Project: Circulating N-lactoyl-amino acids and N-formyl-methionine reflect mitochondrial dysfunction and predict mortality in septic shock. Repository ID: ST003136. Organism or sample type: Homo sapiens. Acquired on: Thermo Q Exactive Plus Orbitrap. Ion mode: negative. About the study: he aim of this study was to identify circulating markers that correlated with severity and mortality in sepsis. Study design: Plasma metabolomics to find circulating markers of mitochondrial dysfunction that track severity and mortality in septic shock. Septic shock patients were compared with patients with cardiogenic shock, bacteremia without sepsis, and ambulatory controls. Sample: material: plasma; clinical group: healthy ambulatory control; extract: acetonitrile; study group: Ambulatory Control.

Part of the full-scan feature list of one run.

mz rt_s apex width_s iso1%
131.071 177 3.6e5 24 -
125.024 177 1.1e5 24 -
117.059 177 5.6e4 24 -
133.051 178 7.2e4 25 -
260.054 178 3.4e4 15 -
244.906 178 2.6e4 18 -
151.061 179 4.3e5 10 6
147.066 179 4.9e4 27 -
91.040 179 4.4e4 8 -
317.066 179 3.8e4 9 -
506.265 179 3.8e4 19 -
149.082 179 3.7e4 9 -
320.066 179 3.2e4 10 -
154.996 179 2.8e4 28 -
300.040 179 2.8e4 28 -
152.047 179 2.8e4 10 -
284.089 182 1.4e5 13 -
222.937 182 7.1e4 19 -
216.034 182 6.6e4 10 -
262.955 182 2.8e4 13 -
203.033 182 2.6e4 8 -
217.108 183 3.1e5 20 11
124.002 183 2.7e5 57 -
177.040 183 2.6e5 15 9
146.966 183 1.0e5 19 -
270.942 183 7.0e4 12 -
156.965 183 4.2e4 14 -
137.024 183 3.8e4 50 -
129.014 183 3.2e4 18 -
262.929 183 3.0e4 25 -
341.110 183 2.5e4 8 -
213.002 184 9.6e4 10 -
286.974 184 4.6e4 12 -
101.981 184 4.6e4 23 -
120.057 184 4.5e4 42 -
143.991 184 2.7e4 20 -
254.961 184 2.6e4 9 -
157.013 186 1.6e5 5 -
180.926 186 5.0e4 25 -
275.997 186 4.3e4 9 -
